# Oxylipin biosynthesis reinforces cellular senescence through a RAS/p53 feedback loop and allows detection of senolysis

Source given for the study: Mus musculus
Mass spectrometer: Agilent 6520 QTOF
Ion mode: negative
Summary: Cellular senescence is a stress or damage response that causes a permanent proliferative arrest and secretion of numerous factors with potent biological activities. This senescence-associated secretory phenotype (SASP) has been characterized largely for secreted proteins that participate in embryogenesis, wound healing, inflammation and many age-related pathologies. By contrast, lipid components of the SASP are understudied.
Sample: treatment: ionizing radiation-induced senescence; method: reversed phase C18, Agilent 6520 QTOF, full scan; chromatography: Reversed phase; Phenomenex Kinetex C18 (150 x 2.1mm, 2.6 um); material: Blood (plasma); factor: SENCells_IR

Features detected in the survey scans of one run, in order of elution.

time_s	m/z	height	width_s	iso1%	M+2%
1842	921.687	1.1e3	18	-	-
1842	185.079	1.0e3	23	-	-
1842	565.476	9.4e2	14	-	-
1843	563.507	1.5e3	18	-	-
1843	368.361	1.1e3	41	-	-
1843	225.026	9.4e2	7	-	-
1843	167.139	9.1e2	23	-	-
1843	425.333	9.0e2	10	-	-
1844	137.095	1.6e3	73	-	-
1844	705.543	1.5e3	9	-	-
1844	179.138	8.6e2	15	-	-
1844	131.035	8.4e2	15	-	-
1844	127.108	7.8e2	15	-	-
1845	777.443	1.7e3	4	-	-
1845	800.555	1.1e3	13	-	-
1845	853.611	1.0e3	9	-	-
1845	740.531	9.8e2	15	-	-
1845	695.585	9.2e2	9	-	-
1846	195.133	1.9e3	6	-	-
1846	465.431	1.3e3	11	-	-
1846	773.658	9.8e2	13	-	-
1847	133.052	1.6e3	39	-	-
1847	157.050	1.5e3	24	-	-
1847	183.067	1.3e3	7	-	-
1847	179.104	1.2e3	7	-	-
1847	151.076	1.2e3	39	-	-
1847	509.405	9.7e2	11	-	-
1848	755.561	2.3e3	11	-	-
1848	325.306	2.1e3	38	-	-
1848	533.387	1.9e3	12	-	-
1848	824.582	1.7e3	9	-	-
1848	831.585	1.7e3	14	-	-
1848	855.581	1.4e3	24	-	-
1849	297.240	1.7e3	53	-	-
1849	691.591	1.2e3	10	-	-
1849	935.111	1.2e3	220	-	-
1849	227.196	1.0e3	5	-	-
1849	645.573	9.9e2	9	-	-
1850	143.035	1.8e3	133	-	-
1850	185.187	1.7e3	28	-	-
1850	770.550	9.1e2	9	-	-
1850	114.065	8.4e2	7	-	-
1851	795.417	2.2e3	15	-	-
1851	854.589	1.2e3	9	-	-
1851	247.120	1.2e3	33	-	-
1852	869.615	1.7e3	36	-	-
1852	111.079	1.7e3	117	-	-
1852	777.567	1.2e3	13	-	-
1852	633.582	7.9e2	12	-	-
1853	702.537	1.7e3	15	-	-
1853	89.028	1.4e3	20	-	-
1853	151.110	1.2e3	15	-	-
1855	847.671	2.1e3	12	-	-
1855	240.062	1.3e3	24	-	-
1855	666.295	1.3e3	39	-	-
1855	886.574	1.0e3	24	-	-
1855	801.605	9.7e2	6	-	-
1856	213.143	1.9e3	15	-	-
1856	825.630	1.9e3	10	-	-
1856	698.554	1.6e3	28	-	-
1856	734.519	1.2e3	32	-	-
1856	866.593	9.8e2	9	-	-
1857	1055.953	2.0e3	66	-	-
1857	157.086	1.9e3	22	-	-
1857	577.511	1.4e3	17	-	-
1857	774.024	1.0e3	27	-	-
1857	580.531	1.0e3	11	-	-
1858	739.528	2.3e3	54	-	-
1858	827.595	2.0e3	25	-	-
1858	754.340	1.8e3	15	-	-
1858	273.136	1.3e3	36	-	-
1858	854.592	1.3e3	5	-	-
1858	876.146	8.1e2	5	-	-
1859	693.593	1.0e3	12	-	-
1859	679.592	9.6e2	12	-	-
1860	125.095	1.9e3	155	-	-
1860	492.327	1.5e3	91	-	-
1860	675.588	1.0e3	10	-	-
1860	185.962	9.0e2	21	-	-
1860	167.137	7.9e2	11	-	-
1861	825.612	1.8e3	10	-	-
1861	341.231	1.3e3	8	-	-
1861	823.646	1.3e3	9	-	-
1861	231.124	1.3e3	12	-	-
1861	809.624	1.2e3	11	-	-
1861	818.579	1.1e3	8	-	-
1861	802.578	9.0e2	16	-	-
1862	817.590	1.3e3	9	-	-
1862	891.733	1.0e3	11	-	-
1862	1122.010	9.5e2	5	-	-
1863	773.539	1.9e3	21	-	-
1863	715.519	1.8e3	9	-	-
1863	224.028	1.7e3	49	-	-
1864	852.612	2.0e3	15	-	-
1864	1036.995	1.6e3	14	-	-
1864	652.503	1.5e3	21	-	-
1864	656.425	1.5e3	31	-	-
1864	514.893	1.3e3	45	-	-
1864	771.636	9.9e2	9	-	-
1865	297.242	1.8e3	7	-	-
1865	236.108	1.1e3	31	-	-
1865	723.536	9.8e2	15	-	-
1865	841.962	9.3e2	8	-	-
1865	714.609	8.8e2	9	-	-
1866	465.448	1.3e3	18	-	-
1866	147.069	9.4e2	16	-	-
1867	832.514	1.9e3	15	-	-
1867	777.430	1.8e3	11	-	-
1867	908.554	1.6e3	18	-	-
1867	724.532	1.5e3	87	-	-
1867	757.559	1.4e3	8	-	-
1867	695.415	1.3e3	35	-	-
1867	720.367	1.2e3	6	-	-
1867	539.365	1.2e3	21	-	-
1867	851.634	1.1e3	8	-	-
1867	723.552	1.0e3	12	-	-
1867	695.592	9.3e2	17	-	-
1867	683.195	9.2e2	45	-	-
1867	975.818	7.6e2	8	-	-
1868	225.028	1.2e3	19	-	-
1868	167.071	1.2e3	12	-	-
1868	616.473	8.0e2	24	-	-
1869	803.597	2.2e3	29	-	-
1869	691.584	1.2e3	14	-	-
1869	101.024	1.1e3	58	-	-
1870	752.331	1.8e3	30	-	-
1871	713.601	1.3e3	13	-	-
1871	801.596	9.3e2	12	76	-
1872	661.593	1.2e3	9	-	-
1872	714.057	9.5e2	112	-	-
1872	279.096	8.7e2	7	-	-
1872	709.938	8.3e2	9	-	-
1873	847.668	2.1e3	36	-	-
1873	739.352	1.5e3	18	-	-
1873	390.308	1.5e3	103	-	-
1873	327.214	1.5e3	12	-	-
1873	734.516	1.0e3	25	-	-
1873	770.537	8.6e2	9	-	-
1873	951.689	8.5e2	14	-	-
1873	877.145	8.0e2	11	-	-
1874	771.651	1.4e3	9	-	-
1875	171.066	1.6e3	11	-	-
1875	479.430	1.2e3	20	-	-
1876	229.173	2.1e3	8	-	-
1876	749.541	1.8e3	9	-	-
1876	854.589	1.6e3	20	-	-
1876	777.672	1.3e3	6	-	-
1876	740.532	1.2e3	19	-	-
1876	247.120	1.2e3	15	-	-
1876	341.230	1.1e3	11	-	-
1876	875.147	1.0e3	21	-	-
1876	909.700	9.9e2	9	-	-
1876	514.896	9.3e2	6	-	-
1877	594.542	1.2e3	9	-	-
1877	818.575	1.1e3	21	-	-
1877	209.186	8.2e2	10	-	-
1878	591.534	1.1e3	7	-	-
1878	194.989	9.7e2	39	-	-
1878	741.560	8.5e2	16	-	-
1878	775.024	8.0e2	58	-	-
1878	135.079	7.8e2	21	-	-
1879	793.563	2.3e3	86	-	-
1879	725.530	1.3e3	6	-	-
1879	772.648	1.0e3	20	-	-
1879	1119.716	8.7e2	6	-	-
1880	409.333	1.4e3	9	-	-
1880	675.589	9.9e2	12	-	-
1880	565.506	9.4e2	6	-	-
1880	225.029	9.3e2	14	-	-
1880	121.062	8.7e2	15	-	-
1880	607.517	8.0e2	10	-	-
1881	221.152	1.5e3	27	-	-
1881	133.053	1.4e3	18	-	-
1881	777.565	1.4e3	14	-	-
1881	183.066	1.4e3	31	-	-
1881	157.050	1.4e3	12	-	-
1881	732.546	1.4e3	12	-	-
1881	690.559	1.4e3	15	-	-
1881	165.090	1.2e3	30	-	-
1881	93.031	9.5e2	14	-	-
1881	282.253	9.4e2	26	-	-
1881	187.061	9.3e2	10	-	-
1882	806.587	2.2e3	122	-	-
1882	241.147	1.8e3	7	-	-
1882	314.082	1.4e3	15	-	-
1882	608.246	1.4e3	53	-	-
1882	393.376	1.3e3	8	-	-
1882	812.550	1.1e3	14	-	-
1882	283.163	9.4e2	8	-	-
1882	1039.742	9.3e2	6	-	-
1882	834.553	8.6e2	9	-	-
1882	1005.780	8.1e2	8	-	-
1882	859.773	8.0e2	10	-	-
1882	678.606	7.6e2	10	-	-
1883	1055.929	1.3e3	18	-	-
1883	150.009	1.2e3	36	-	-
1883	169.158	8.9e2	21	-	-
1883	855.600	8.9e2	7	-	-
1884	81.035	1.5e3	35	-	-
1884	465.447	1.3e3	6	-	-
